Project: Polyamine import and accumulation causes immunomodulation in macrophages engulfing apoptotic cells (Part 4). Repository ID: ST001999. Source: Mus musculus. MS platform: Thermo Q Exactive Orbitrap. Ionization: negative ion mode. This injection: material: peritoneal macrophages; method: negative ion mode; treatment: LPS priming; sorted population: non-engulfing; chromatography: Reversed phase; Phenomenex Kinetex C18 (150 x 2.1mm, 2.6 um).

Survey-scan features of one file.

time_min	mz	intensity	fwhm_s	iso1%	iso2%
3.68	218.068	2.5e4	86	-	-
3.68	196.025	2.5e4	9	-	-
3.68	194.046	2.3e4	7	-	-
3.68	154.040	2.3e4	46	-	-
3.68	114.029	2.1e4	3	-	-
3.68	201.052	2.0e4	5	-	-
3.68	115.075	1.6e4	7	-	-
3.68	87.044	1.4e4	4	-	-
3.69	160.014	8.0e4	43	-	-
3.69	116.923	7.2e4	8	-	-
3.69	128.011	6.8e4	36	-	-
3.69	139.025	4.0e4	44	-	-
3.69	70.011	2.5e4	45	-	-
3.69	172.014	1.8e4	5	-	-
3.69	305.126	1.8e4	4	-	-
3.69	99.990	1.2e5	51	-	-
3.69	98.034	9.3e4	91	-	-
3.69	150.888	1.6e4	4	-	-
3.70	105.027	1.8e4	8	-	-
3.70	150.049	1.7e4	4	-	-
3.70	176.020	1.4e4	2	-	-
3.70	112.026	1.4e4	4	-	-
3.71	114.008	8.0e4	1	-	-
3.71	205.965	3.2e4	10	-	-
3.71	185.057	5.1e4	51	-	-
3.71	117.931	1.7e4	4	-	-
3.72	93.021	1.8e4	4	-	-
3.73	99.924	7.7e4	7	-	-
3.73	206.067	2.3e4	35	-	-
3.73	162.053	2.1e4	2	-	-
3.73	248.973	2.0e4	3	-	-
3.73	142.943	1.5e4	3	-	-
3.74	198.078	1.5e5	91	14	-
3.74	160.062	1.2e5	90	-	-
3.74	190.072	8.9e4	46	-	-
3.74	162.077	7.5e4	92	-	-
3.74	84.019	6.9e4	14	-	-
3.74	229.084	6.0e4	88	-	-
3.74	204.088	4.7e4	12	-	-
3.74	243.099	4.1e4	90	-	-
3.74	141.922	2.0e4	7	-	-
3.74	197.082	2.0e4	1	-	-
3.74	192.052	2.0e4	4	-	-
3.74	256.095	1.9e4	3	-	-
3.74	162.049	1.8e4	3	-	-
3.74	257.115	1.8e4	2	-	-
3.74	191.056	1.3e5	2	-	-
3.74	177.077	1.2e5	7	-	-
3.74	205.072	1.1e5	91	-	-
3.74	216.853	1.1e5	8	-	-
3.74	174.077	9.5e4	91	-	-
3.74	137.045	9.3e4	91	-	-
3.74	164.045	9.1e4	91	-	-
3.74	200.093	8.9e4	92	-	-
3.74	202.072	8.9e4	86	-	-
3.74	188.093	8.1e4	91	-	-
3.74	183.067	6.1e4	85	-	-
3.74	164.056	5.4e4	56	-	-
3.74	216.088	5.0e4	89	-	-
3.74	179.056	4.7e4	91	-	-
3.74	519.390	3.9e4	2	-	-
3.74	139.061	3.0e4	3	-	-
3.74	182.949	3.0e4	10	-	-
3.74	224.093	2.5e4	3	-	-
3.74	230.068	2.4e4	51	-	-
3.74	230.104	2.3e4	88	-	-
3.74	178.072	2.2e4	3	-	-
3.74	203.068	2.2e4	4	-	-
3.74	153.041	2.0e4	2	-	-
3.74	214.109	1.9e4	2	-	-
3.74	249.089	1.7e4	3	-	-
3.75	161.082	1.6e5	89	-	-
3.75	96.055	1.4e5	25	-	-
3.75	165.077	1.2e5	3	-	-
3.75	189.077	1.1e5	4	-	-
3.75	187.061	8.3e4	91	-	-
3.75	185.082	7.2e4	3	-	-
3.75	165.018	6.9e4	2	-	-
3.75	156.055	6.8e4	86	-	-
3.75	112.050	6.7e4	3	-	-
3.75	158.071	5.8e4	3	-	-
3.75	164.082	5.7e4	23	-	-
3.75	191.093	4.3e4	2	-	-
3.75	153.867	4.1e4	1	-	-
3.75	219.088	2.7e4	2	-	-
3.75	232.083	2.6e4	2	-	-
3.75	256.846	2.6e4	3	-	-
3.75	167.056	2.2e4	4	-	-
3.75	176.082	2.0e4	1	-	-
3.75	107.037	1.6e5	2	-	-
3.75	67.029	1.5e5	68	-	-
3.75	162.066	1.2e5	3	-	-
3.75	81.044	1.1e5	3	-	-
3.75	92.927	7.0e4	2	-	-
3.75	174.886	6.8e4	2	-	-
3.75	804.576	6.0e4	2	56	-
3.75	94.924	5.0e4	2	-	-
3.75	180.077	4.3e4	20	-	-
3.75	93.044	4.1e4	24	-	-
3.75	174.066	2.8e4	34	-	-
